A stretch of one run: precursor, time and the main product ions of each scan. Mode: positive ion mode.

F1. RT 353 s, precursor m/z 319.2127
317.2077 = 247
317.1699 = 212
305.8918 = 173
303.2346 = 191
302.2195 = 335
301.2130 = 999
297.9721 = 155
273.1802 = 282
269.1084 = 180
259.0786 = 152
256.1110 = 173
255.1326 = 169
249.1168 = 159
242.2843 = 572
207.0574 = 233
205.0860 = 254
199.0849 = 173
177.0957 = 152
174.1048 = 187
173.1318 = 148
143.0782 = 159
109.0998 = 155

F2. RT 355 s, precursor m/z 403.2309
401.2309 = 158
387.2382 = 95
386.2387 = 92
385.2366 = 115
381.2067 = 80
333.1748 = 117
316.2235 = 93
315.2786 = 79
315.1563 = 98
275.1765 = 88
271.1661 = 104
261.1414 = 131
253.1070 = 120
231.1333 = 90
220.1068 = 276
219.0981 = 999
179.0689 = 136
178.0962 = 129
166.0562 = 77
138.1019 = 79
123.0406 = 79
107.9658 = 79

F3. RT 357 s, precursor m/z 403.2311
401.2318 = 128
400.2521 = 50
396.1802 = 37
386.2510 = 56
385.2349 = 121
378.8864 = 43
369.2360 = 45
367.2209 = 41
333.1495 = 39
323.2253 = 59
316.2258 = 41
308.2152 = 36
275.1733 = 35
274.1526 = 55
271.1676 = 49
269.1481 = 38
235.0943 = 42
220.1040 = 157
219.0989 = 999
218.0958 = 51
209.0674 = 41
178.0993 = 43

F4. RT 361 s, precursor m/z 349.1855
347.2041 = 465
334.2759 = 267
333.2032 = 299
326.0844 = 369
307.0136 = 299
302.8914 = 267
295.1203 = 248
287.8958 = 337
279.1539 = 503
273.1459 = 248
251.1218 = 344
248.9094 = 248
236.1493 = 261
235.1288 = 286
227.1046 = 255
223.1285 = 999
207.1289 = 306
194.1221 = 414
177.1036 = 471
173.0951 = 261
157.1005 = 248
153.0654 = 248

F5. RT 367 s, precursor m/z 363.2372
361.2341 = 999
341.1525 = 228
325.0359 = 228
303.2347 = 223
301.2071 = 473
269.9875 = 245
253.0940 = 205
251.1914 = 201
245.1931 = 250
235.1351 = 196
233.1129 = 218
226.9548 = 196
221.1188 = 201
213.1592 = 196
189.1690 = 236
185.1256 = 232
179.0985 = 236
158.9622 = 366
153.1344 = 201
135.0083 = 192
131.0917 = 236
107.0082 = 187

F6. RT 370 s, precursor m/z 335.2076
333.2018 = 48
318.2143 = 91
317.2118 = 98
294.2436 = 49
287.1273 = 40
277.2151 = 38
269.1155 = 51
264.1291 = 56
259.2031 = 72
249.1389 = 40
248.1326 = 119
247.1301 = 999
221.1263 = 40
219.1356 = 121
217.1181 = 35
207.0998 = 146
206.1282 = 88
205.1183 = 48
203.1382 = 36
195.1010 = 33
175.1055 = 51
149.0941 = 56

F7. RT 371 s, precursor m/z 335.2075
333.1848 = 39
319.2178 = 56
318.2156 = 138
317.2101 = 116
294.2424 = 60
287.1168 = 37
277.2144 = 74
276.9094 = 43
275.1909 = 37
275.1568 = 58
269.1027 = 68
259.2032 = 75
248.1337 = 156
247.1312 = 999
222.1236 = 38
219.1349 = 61
208.1023 = 49
207.0994 = 345
206.1296 = 41
195.0985 = 40
175.1102 = 119
166.0937 = 37

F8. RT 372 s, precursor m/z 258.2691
256.2997 = 999
256.2649 = 226
242.1982 = 371
241.0009 = 306
239.1075 = 427
235.1263 = 290
234.1293 = 322
230.1869 = 298
211.0752 = 443
207.1723 = 363
198.9192 = 314
197.0209 = 322
195.2091 = 354
175.1440 = 290
173.1504 = 411
161.1279 = 314
144.9947 = 427
109.1000 = 347

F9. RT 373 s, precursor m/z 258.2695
256.2983 = 999
256.2574 = 571
243.2147 = 277
240.2695 = 349
228.0591 = 262
211.1037 = 333
208.2045 = 381
205.1087 = 365
189.1622 = 254
187.0777 = 293
175.1489 = 277
141.0030 = 341
139.0388 = 341
135.0082 = 317
122.0906 = 436

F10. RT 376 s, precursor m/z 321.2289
319.2269 = 178
319.1607 = 94
305.2021 = 135
290.9359 = 89
277.2180 = 89
275.2018 = 115
247.2070 = 103
237.1532 = 82
222.1642 = 82
221.1212 = 98
208.1043 = 89
207.0982 = 999
205.1197 = 117
178.0979 = 80
163.1116 = 112
149.1335 = 135
147.1140 = 79
137.1017 = 79
123.1152 = 84
121.1071 = 79
109.0996 = 79
99.0851 = 79

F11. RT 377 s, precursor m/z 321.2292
319.2156 = 281
303.2253 = 546
302.2192 = 181
301.2142 = 196
281.0938 = 211
275.2009 = 404
264.2472 = 196
262.1014 = 223
235.1344 = 200
221.1270 = 227
217.1495 = 246
215.1888 = 211
208.1029 = 196
207.0991 = 999
180.1918 = 181
180.1463 = 188
177.1260 = 196
163.1121 = 177
156.0915 = 173
143.0854 = 181
123.1439 = 188
119.0851 = 219

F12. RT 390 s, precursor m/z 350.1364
348.2852 = 999
313.2492 = 491
304.2388 = 701
303.2305 = 596
295.0348 = 613
279.1389 = 683
265.2238 = 771
263.8771 = 701
262.8306 = 754
249.2266 = 683
227.0625 = 788
223.1235 = 666
210.9042 = 754
157.0755 = 631
145.1022 = 754
142.0970 = 683
140.1204 = 841
123.0822 = 771

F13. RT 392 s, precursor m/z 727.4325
683.8179 = 440
668.9516 = 428
651.9190 = 535
601.3140 = 440
588.8119 = 452
546.3190 = 547
438.8573 = 464
437.1203 = 440
419.2360 = 618
419.1852 = 999
418.2570 = 500
394.2298 = 428
358.2245 = 428
343.2167 = 487
335.1298 = 654
329.1800 = 535
317.1122 = 523
279.0567 = 428
261.0436 = 440
227.1022 = 416
189.1201 = 476

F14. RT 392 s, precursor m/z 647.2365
582.7518 = 51
565.1287 = 50
562.3027 = 47
489.1951 = 50
451.7681 = 50
444.9408 = 52
369.2019 = 54
351.1454 = 48
350.1578 = 47
339.0427 = 58
337.1344 = 132
336.1287 = 391
335.2200 = 54
335.1253 = 999
333.1425 = 51
327.1969 = 47
290.1638 = 50
290.1366 = 51
271.0946 = 58
220.1112 = 58
174.1052 = 61
103.0534 = 55

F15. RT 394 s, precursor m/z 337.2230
335.1250 = 407
319.2229 = 288
314.1443 = 62
292.2440 = 65
291.1897 = 70
275.0734 = 61
263.1620 = 137
235.1280 = 177
225.1330 = 84
223.1289 = 183
211.1280 = 67
209.1263 = 60
205.0828 = 58
194.1290 = 347
193.1165 = 64
190.1253 = 61
177.1638 = 80
151.0706 = 91
150.0964 = 109
149.0936 = 999
148.0910 = 61
142.0845 = 134

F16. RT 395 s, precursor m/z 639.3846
622.4370 = 596
619.4364 = 596
553.1302 = 628
419.1758 = 693
399.2393 = 660
363.2585 = 677
362.1820 = 934
361.2243 = 660
360.2303 = 709
358.2333 = 612
338.2356 = 870
321.2429 = 709
313.1573 = 612
309.0849 = 999
275.1295 = 644
257.1852 = 838
239.0975 = 612
237.1441 = 628
230.0745 = 677
204.9176 = 612
187.1021 = 580
142.0684 = 677

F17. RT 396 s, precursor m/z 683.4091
612.0588 = 320
536.2141 = 328
485.1130 = 336
484.3330 = 382
447.3404 = 320
443.1825 = 343
420.2820 = 375
397.7501 = 367
389.2575 = 429
371.1652 = 578
369.1782 = 328
368.2472 = 351
367.2466 = 843
337.2449 = 328
322.2439 = 336
287.0793 = 445
275.0838 = 320
243.1218 = 414
235.1307 = 999
223.1271 = 445
185.0877 = 367
123.0802 = 453

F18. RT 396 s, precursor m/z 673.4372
673.4325 = 58
440.1081 = 47
399.2042 = 48
360.2204 = 224
359.2162 = 999
358.2351 = 142
341.2020 = 73
341.1305 = 40
330.1406 = 49
315.1475 = 39
285.1570 = 43
271.1189 = 43
257.1165 = 60
245.1125 = 85
226.9578 = 42
216.1094 = 51
187.0655 = 41
159.0414 = 44
133.0199 = 39
118.9725 = 39
116.9936 = 69
103.9827 = 69

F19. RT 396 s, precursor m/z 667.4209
536.3312 = 120
535.3306 = 173
440.2306 = 190
439.2441 = 150
389.2767 = 125
389.2278 = 125
373.2203 = 134
372.2158 = 155
371.2118 = 366
359.2122 = 134
358.2313 = 113
355.2173 = 138
353.2021 = 997
338.2142 = 153
337.2339 = 127
335.1889 = 587
285.1344 = 113
275.1165 = 392
261.1058 = 127
257.1076 = 999
240.0970 = 169
239.0953 = 530

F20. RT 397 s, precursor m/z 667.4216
536.3283 = 139
535.3259 = 182
451.2368 = 92
439.2366 = 201
409.2374 = 86
372.2146 = 149
371.2108 = 455
358.2292 = 95
354.2047 = 243
353.2005 = 999
349.1690 = 122
336.1895 = 101
335.1875 = 638
323.1905 = 100
285.1393 = 152
275.1155 = 410
258.1115 = 95
257.1031 = 404
240.1000 = 95
239.0944 = 344
237.0821 = 119
209.0840 = 98

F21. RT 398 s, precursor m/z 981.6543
673.4633 = 209
668.4476 = 304
667.4468 = 999
631.4290 = 175
536.3355 = 177
535.3304 = 405
451.2396 = 121
439.2338 = 272
372.2115 = 124
371.2108 = 432
359.2158 = 223
357.1842 = 107
354.2023 = 159
353.1983 = 712
351.1971 = 123
336.1948 = 135
335.1904 = 500
275.1180 = 585
258.1138 = 116
257.1071 = 726
240.1019 = 159
239.0969 = 448

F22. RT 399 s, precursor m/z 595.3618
593.4699 = 546
592.2874 = 720
493.2518 = 488
437.9264 = 523
359.2223 = 569
337.2397 = 999
327.0373 = 523
320.2217 = 569
319.2287 = 511
315.1930 = 523
312.1227 = 488
297.2389 = 697
280.2239 = 523
279.2324 = 511
245.2208 = 569
235.1227 = 488
187.1348 = 557
167.0628 = 511
165.1210 = 627
161.1350 = 488
155.0714 = 569
119.0896 = 488

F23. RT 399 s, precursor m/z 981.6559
673.4635 = 246
669.4510 = 245
668.4450 = 362
667.4420 = 999
536.3395 = 151
535.3248 = 292
450.2212 = 111
440.2360 = 123
439.2336 = 275
371.2097 = 521
359.2182 = 186
354.2050 = 271
353.1990 = 840
341.2041 = 343
336.1912 = 114
335.1885 = 394
275.1160 = 500
269.1005 = 105
258.1081 = 109
257.1068 = 700
240.1014 = 149
239.0934 = 635

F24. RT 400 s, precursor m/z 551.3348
549.3793 = 592
532.4269 = 352
508.3374 = 400
472.2856 = 392
466.2388 = 440
465.2442 = 999
429.0872 = 416
425.2369 = 336
397.7336 = 376
371.8710 = 368
329.0670 = 376
289.1330 = 368
287.1566 = 416
274.0973 = 376
257.1053 = 384
235.1363 = 352
215.1016 = 360
176.1486 = 504
171.0637 = 368
170.0941 = 392
158.9921 = 344
141.0526 = 320

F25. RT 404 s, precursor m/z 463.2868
461.2967 = 371
447.5291 = 390
405.3673 = 371
377.1989 = 362
355.2234 = 409
353.1999 = 999
323.1222 = 457
316.2610 = 380
279.1188 = 419
268.0871 = 390
267.1039 = 362
265.1362 = 390
245.1273 = 362
229.1577 = 447
215.0835 = 362
183.0379 = 409
159.0799 = 437
156.0743 = 409
148.0782 = 419
131.0528 = 428
111.0816 = 504
107.0863 = 371

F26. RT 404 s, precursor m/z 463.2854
461.3358 = 500
458.4504 = 500
419.1806 = 602
377.1960 = 999
370.1960 = 589
353.2834 = 525
353.1972 = 500
337.0584 = 487
331.2263 = 487
317.1931 = 576
316.7289 = 487
315.1439 = 602
305.7249 = 807
287.1636 = 602
271.2186 = 525
247.0822 = 564
243.1311 = 525
199.1018 = 615
193.0928 = 538
189.0458 = 564
172.0728 = 525
151.0725 = 551

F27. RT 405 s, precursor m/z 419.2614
417.2512 = 390
405.3734 = 571
404.3673 = 409
385.3483 = 552
359.2152 = 381
344.1515 = 371
338.2351 = 904
337.2301 = 723
333.1604 = 400
325.3374 = 419
319.2230 = 999
307.2650 = 438
294.1400 = 400
279.0563 = 381
265.1333 = 409
254.2003 = 523
221.1290 = 457
221.1069 = 400
211.0673 = 656
186.0964 = 390
179.0798 = 390
171.0613 = 390

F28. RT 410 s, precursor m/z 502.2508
500.2600 = 486
499.2034 = 644
485.3418 = 999
445.2731 = 434
444.2743 = 881
444.1999 = 684
419.1691 = 578
412.2460 = 513
396.2160 = 486
359.1941 = 421
356.2870 = 539
347.1865 = 631
341.2487 = 578
341.0208 = 552
321.1655 = 592
310.1086 = 618
303.0620 = 592
263.1444 = 500
238.1698 = 539
226.9522 = 473
199.9738 = 486
126.0884 = 552

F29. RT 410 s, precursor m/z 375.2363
371.0397 = 818
354.2104 = 890
349.0545 = 835
336.1900 = 927
335.1825 = 908
309.2890 = 745
283.1578 = 726
269.2462 = 708
263.0767 = 745
245.0607 = 781
234.2025 = 999
223.1304 = 981
210.1510 = 890
196.1308 = 745
195.0313 = 835
190.0326 = 781
176.9954 = 818
154.1166 = 690
153.0559 = 927
151.1511 = 981
150.0885 = 672
140.0666 = 981

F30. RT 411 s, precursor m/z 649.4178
647.4332 = 30
632.4409 = 27
631.4225 = 29
507.2904 = 35
476.4850 = 24
371.2076 = 50
353.1989 = 56
339.2441 = 50
338.2380 = 190
337.2353 = 999
335.1916 = 29
319.2276 = 25
307.2268 = 22
257.1060 = 24
247.0834 = 23
245.1121 = 22
208.1014 = 51
207.0995 = 291
177.1302 = 31
177.1091 = 24
123.1199 = 24
119.0877 = 26

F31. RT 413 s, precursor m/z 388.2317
386.3019 = 959
386.1845 = 565
385.2929 = 539
385.1859 = 788
371.1998 = 762
369.1691 = 657
357.2108 = 552
356.3048 = 723
337.1605 = 591
319.2237 = 999
316.1515 = 552
285.2475 = 644
273.1558 = 552
229.1548 = 683
225.0665 = 736
221.1127 = 723
209.0785 = 670
172.8830 = 670
122.0942 = 618
107.0863 = 578
107.0081 = 552
100.0744 = 591

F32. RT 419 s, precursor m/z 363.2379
361.2348 = 999
348.1685 = 196
343.1950 = 188
342.8743 = 147
323.8843 = 172
315.8538 = 156
306.1558 = 151
303.1196 = 156
291.1974 = 201
286.3012 = 311
272.0676 = 164
243.1243 = 156
241.1638 = 168
235.1448 = 164
234.1400 = 192
233.1397 = 156
226.9519 = 156
207.0942 = 180
177.1642 = 151
158.9632 = 176
145.1068 = 201
98.9722 = 205

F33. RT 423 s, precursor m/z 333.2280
331.2808 = 640
331.1960 = 999
315.2819 = 718
286.8737 = 624
278.1259 = 734
271.2384 = 546
261.8960 = 702
259.9509 = 609
240.2628 = 640
240.1394 = 671
235.1255 = 656
234.1260 = 609
198.0557 = 593
163.1527 = 671
107.0329 = 624
99.0478 = 827

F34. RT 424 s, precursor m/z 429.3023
426.2480 = 539
414.2727 = 578
413.3293 = 539
385.2236 = 644
362.8384 = 565
359.2140 = 605
339.2328 = 578
337.6765 = 539
335.2706 = 631
327.1892 = 894
319.2277 = 631
300.1719 = 526
265.1012 = 670
262.1249 = 631
258.0484 = 592
226.9545 = 855
220.0459 = 526
216.9303 = 828
203.1497 = 631
179.0427 = 592
143.0900 = 999
115.0734 = 618

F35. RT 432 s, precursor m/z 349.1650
347.2526 = 189
346.2513 = 172
334.1772 = 140
318.1396 = 168
307.2226 = 172
305.2077 = 999
304.2609 = 164
303.2376 = 156
302.1503 = 160
281.2843 = 217
270.3130 = 221
252.1255 = 156
235.1326 = 618
229.0943 = 201
229.0732 = 160
226.1814 = 261
216.9268 = 160
195.1278 = 213
149.0923 = 152

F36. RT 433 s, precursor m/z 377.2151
375.2556 = 220
375.2219 = 166
373.3044 = 139
361.2399 = 257
344.2917 = 139
339.1078 = 146
333.2361 = 186
323.1905 = 173
322.7219 = 135
301.1448 = 135
300.3199 = 146
294.2526 = 149
292.1702 = 135
291.1576 = 335
280.9077 = 135
279.1537 = 213
263.1565 = 186
223.1331 = 999
179.1006 = 342
159.1178 = 162
131.0849 = 142
127.1475 = 159

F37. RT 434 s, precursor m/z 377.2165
375.1909 = 84
342.2707 = 55
341.1743 = 50
320.2273 = 51
316.8845 = 49
315.1932 = 47
291.1508 = 121
289.2516 = 46
279.1522 = 123
277.1407 = 53
267.1866 = 78
261.1416 = 68
238.1692 = 50
232.9183 = 62
224.1368 = 96
223.1301 = 999
202.9055 = 46
202.0275 = 58
179.0999 = 46
178.0372 = 69
173.1396 = 52
137.0918 = 45

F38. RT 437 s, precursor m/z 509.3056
485.8271 = 347
463.1967 = 855
457.5553 = 347
454.2787 = 347
439.2823 = 559
431.4157 = 356
422.2601 = 508
421.2744 = 373
417.2345 = 415
403.8500 = 373
398.2776 = 381
379.2622 = 999
312.2458 = 373
289.9289 = 356
289.8950 = 500
278.1786 = 609
223.1238 = 449
219.1812 = 339
177.1220 = 339
175.1119 = 381
149.0924 = 347
145.1075 = 381

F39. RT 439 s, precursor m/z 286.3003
284.3322 = 999
284.2967 = 114
277.1504 = 94
268.3024 = 86
253.1443 = 117
241.2351 = 96
203.1378 = 96
159.1226 = 120
159.0247 = 96
124.1244 = 94
97.0629 = 91

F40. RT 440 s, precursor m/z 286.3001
284.3307 = 999
284.2934 = 230
284.1488 = 115
283.1801 = 96
269.2989 = 89
268.2976 = 153
265.1133 = 93
263.0465 = 110
244.1557 = 98
240.2220 = 108
230.9355 = 113
227.1192 = 129
225.2244 = 110
213.0337 = 93
212.9263 = 101
184.0273 = 105
169.1063 = 125
162.0938 = 127
155.0241 = 125
152.9716 = 103
122.0574 = 113
109.0996 = 96

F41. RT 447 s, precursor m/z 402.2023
400.3144 = 619
399.2975 = 999
381.2794 = 774
374.2159 = 605
365.7361 = 718
364.9030 = 605
363.2693 = 774
359.2034 = 605
357.9897 = 633
327.2245 = 619
322.1711 = 619
313.2520 = 619
303.1684 = 661
301.8287 = 605
273.2477 = 605
263.9287 = 633
231.1899 = 676
228.1615 = 605
181.1069 = 690
159.1276 = 760
145.9689 = 703
107.0883 = 703

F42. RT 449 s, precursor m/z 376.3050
370.7440 = 488
361.2375 = 511
331.2578 = 670
317.1754 = 465
279.1597 = 454
265.1395 = 999
241.1366 = 420
237.1078 = 454
236.1342 = 443
224.1272 = 443
223.1333 = 397
207.0976 = 511
202.1409 = 409
200.9626 = 545
193.0873 = 431
179.1042 = 443
170.1165 = 795
153.0890 = 420
139.0812 = 465
107.9636 = 431

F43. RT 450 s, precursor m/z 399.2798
385.3015 = 647
382.2744 = 564
381.2815 = 634
361.3082 = 600
313.2448 = 728
311.2061 = 634
286.9041 = 611
252.1672 = 529
248.8751 = 634
246.1946 = 517
231.1812 = 540
191.1424 = 529
177.1229 = 482
165.1673 = 493
161.0974 = 529
160.1237 = 540
147.1185 = 587
145.1048 = 564
135.1217 = 540
133.1009 = 999
127.1206 = 529
119.0854 = 540

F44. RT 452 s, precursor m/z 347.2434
345.2414 = 999
345.2146 = 547
322.2104 = 417
317.9481 = 426
284.1726 = 504
209.1445 = 304
199.1071 = 304
151.8610 = 374

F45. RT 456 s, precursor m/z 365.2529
347.2506 = 114
338.2352 = 107
319.2253 = 123
307.2594 = 153
273.1815 = 104
272.8856 = 127
267.1923 = 216
264.2260 = 104
264.1650 = 167
263.1608 = 999
254.9713 = 151
254.1520 = 114
235.1313 = 162
226.9530 = 283
222.1605 = 118
191.1143 = 130
178.1430 = 111
158.9671 = 141
149.1359 = 109
149.0920 = 505
137.0997 = 111
58.9966 = 123

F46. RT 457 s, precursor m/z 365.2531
363.2477 = 275
348.2763 = 102
347.2525 = 282
343.7336 = 102
323.2042 = 107
320.2482 = 105
287.0787 = 102
286.3036 = 98
264.1647 = 196
263.1620 = 999
263.0562 = 114
254.9702 = 100
209.1099 = 191
194.1243 = 191
181.0746 = 100
177.1236 = 485
175.0565 = 139
158.9603 = 105
151.0722 = 107
149.0961 = 200
147.1205 = 127
122.0706 = 98

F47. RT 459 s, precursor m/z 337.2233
335.1953 = 213
335.1395 = 165
326.6926 = 209
319.2198 = 323
291.1997 = 180
263.1698 = 632
245.2338 = 206
235.1313 = 999
224.9147 = 231
209.1157 = 323
200.9656 = 165
194.1252 = 316
193.1166 = 290
165.1367 = 176
159.1205 = 165
156.9960 = 180
149.0953 = 378
148.0858 = 162
137.1375 = 206
135.0755 = 162
123.0399 = 253
110.0303 = 316

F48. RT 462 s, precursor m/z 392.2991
390.2537 = 101
375.3122 = 95
374.3031 = 235
361.2782 = 76
358.7253 = 70
331.2050 = 79
313.2180 = 77
251.1812 = 155
250.1766 = 593
238.1769 = 180
236.1612 = 268
222.1783 = 158
221.1754 = 999
220.1712 = 150
193.1373 = 73
192.1366 = 139
178.1193 = 74
177.1209 = 130
176.1218 = 83
151.0922 = 70
94.0243 = 79
92.0870 = 76

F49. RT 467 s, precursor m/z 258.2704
256.3000 = 385
256.2590 = 999
256.1299 = 326
239.2516 = 259
237.1136 = 400
236.9696 = 326
236.9482 = 259
232.9273 = 326
219.1135 = 355
207.1804 = 563
197.0232 = 377
189.1635 = 252
188.9827 = 289
184.9819 = 303
184.0978 = 400
179.9971 = 318
178.9876 = 266
160.0530 = 311
149.1289 = 259
121.0262 = 289

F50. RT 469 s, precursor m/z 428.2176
426.2997 = 564
426.2122 = 504
425.2968 = 435
425.2095 = 643
412.3611 = 395
389.3072 = 495
374.8585 = 395
342.3250 = 435
340.1411 = 395
311.2963 = 495
304.2362 = 475
283.2568 = 475
254.1931 = 584
229.0638 = 445
226.9520 = 999
189.1245 = 395
183.1183 = 514
158.9667 = 395
157.1001 = 435
144.0751 = 504
126.0877 = 465
90.9878 = 554

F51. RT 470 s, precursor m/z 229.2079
227.2031 = 306
211.2074 = 241
173.1599 = 379
159.1362 = 306
153.1291 = 289
149.1323 = 357
145.1219 = 297
143.1426 = 267
136.1250 = 254
135.1137 = 297
127.8889 = 224
125.0964 = 616
124.0090 = 215
123.9137 = 215
121.1005 = 396
117.0917 = 560
111.0815 = 530
109.1017 = 448
107.0903 = 280
104.0737 = 237
103.0740 = 999
98.0772 = 228

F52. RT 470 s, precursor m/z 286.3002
284.1488 = 654
270.2780 = 944
269.3037 = 926
268.2954 = 654
267.1642 = 672
266.1967 = 654
260.1171 = 708
259.1549 = 635
257.1916 = 872
229.2116 = 999
227.1731 = 708
222.9035 = 908
113.1319 = 944
95.0846 = 744

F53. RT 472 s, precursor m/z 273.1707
271.2298 = 105
270.2785 = 88
269.1508 = 85
248.2270 = 164
247.2229 = 183
231.2209 = 173
230.8209 = 88
230.2202 = 999
229.2159 = 323
213.2172 = 110
212.2049 = 76
211.2064 = 159
139.0740 = 103
95.0886 = 129

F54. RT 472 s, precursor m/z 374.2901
372.2414 = 162
372.1839 = 157
371.2747 = 120
371.1902 = 217
354.1779 = 222
353.1650 = 231
349.1763 = 227
343.2436 = 171
328.2228 = 162
326.2138 = 213
291.1349 = 204
274.1840 = 365
273.1763 = 999
267.1854 = 190
261.0719 = 176
231.1144 = 176
174.0233 = 254
165.0214 = 194
146.9883 = 236
144.9823 = 208
139.9156 = 166
131.9636 = 278

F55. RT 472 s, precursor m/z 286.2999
284.3287 = 728
284.2836 = 380
279.3452 = 435
275.1958 = 402
270.2491 = 565
267.1646 = 999
266.1908 = 554
233.1097 = 576
229.2157 = 456
211.2073 = 369
205.1258 = 423
188.0209 = 467
156.1042 = 423
129.0668 = 402
99.0061 = 413

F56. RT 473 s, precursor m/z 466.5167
464.1912 = 694
451.2549 = 745
415.0137 = 762
397.2773 = 880
385.2424 = 711
341.2256 = 711
340.1750 = 778
314.2538 = 677
309.1726 = 694
299.0551 = 829
295.2441 = 745
275.1924 = 694
273.1886 = 762
268.1687 = 660
246.1911 = 711
238.0893 = 728
207.8973 = 999
193.1645 = 711
191.1394 = 813
183.1107 = 813
169.0988 = 660
122.0818 = 863

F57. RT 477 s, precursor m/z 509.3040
498.5617 = 628
493.8443 = 551
471.4016 = 602
467.7829 = 589
465.3109 = 500
460.4123 = 512
456.2917 = 512
451.2825 = 999
401.1985 = 576
392.8504 = 538
381.2990 = 628
342.8784 = 538
339.1038 = 564
288.9219 = 935
257.2715 = 512
248.9156 = 564
232.1260 = 679
207.1088 = 768
191.0761 = 589
149.1264 = 538
134.9896 = 666
125.0197 = 525

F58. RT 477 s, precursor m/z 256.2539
228.2276 = 749
209.0698 = 649
207.1775 = 999
189.1633 = 633
163.1473 = 633
129.0893 = 766
120.8796 = 583

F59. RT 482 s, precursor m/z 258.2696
256.2633 = 999
241.1490 = 225
240.2697 = 195
239.2273 = 169
239.1565 = 186
236.9577 = 182
227.1408 = 225
218.1427 = 260
214.1135 = 225
197.1548 = 242
190.1586 = 173
188.9802 = 160
178.9867 = 160
174.0892 = 255
165.1162 = 195
162.0791 = 208
134.0688 = 173
121.0943 = 186
109.0992 = 208
105.0714 = 208
100.0785 = 173
95.0849 = 208

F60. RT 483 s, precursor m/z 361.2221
359.2260 = 51
358.3562 = 59
343.2237 = 999
343.1005 = 92
340.2345 = 61
328.1874 = 61
305.2070 = 79
301.0521 = 59
291.1884 = 66
289.1744 = 71
282.8698 = 66
268.2607 = 77
261.1592 = 89
250.9206 = 66
250.2022 = 57
235.1293 = 71
226.9480 = 136
223.1292 = 51
208.1763 = 82
177.9712 = 92
158.9723 = 61
158.1054 = 62

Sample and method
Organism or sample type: Cyanobacteria
MS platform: maXis
Preparation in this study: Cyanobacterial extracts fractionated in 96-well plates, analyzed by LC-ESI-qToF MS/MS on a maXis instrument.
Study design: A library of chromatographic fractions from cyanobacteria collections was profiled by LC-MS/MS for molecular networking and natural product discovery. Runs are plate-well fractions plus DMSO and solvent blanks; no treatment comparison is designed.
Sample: method: LC-ESI-qToF MS/MS, maXis
Title: Cyanobacteria
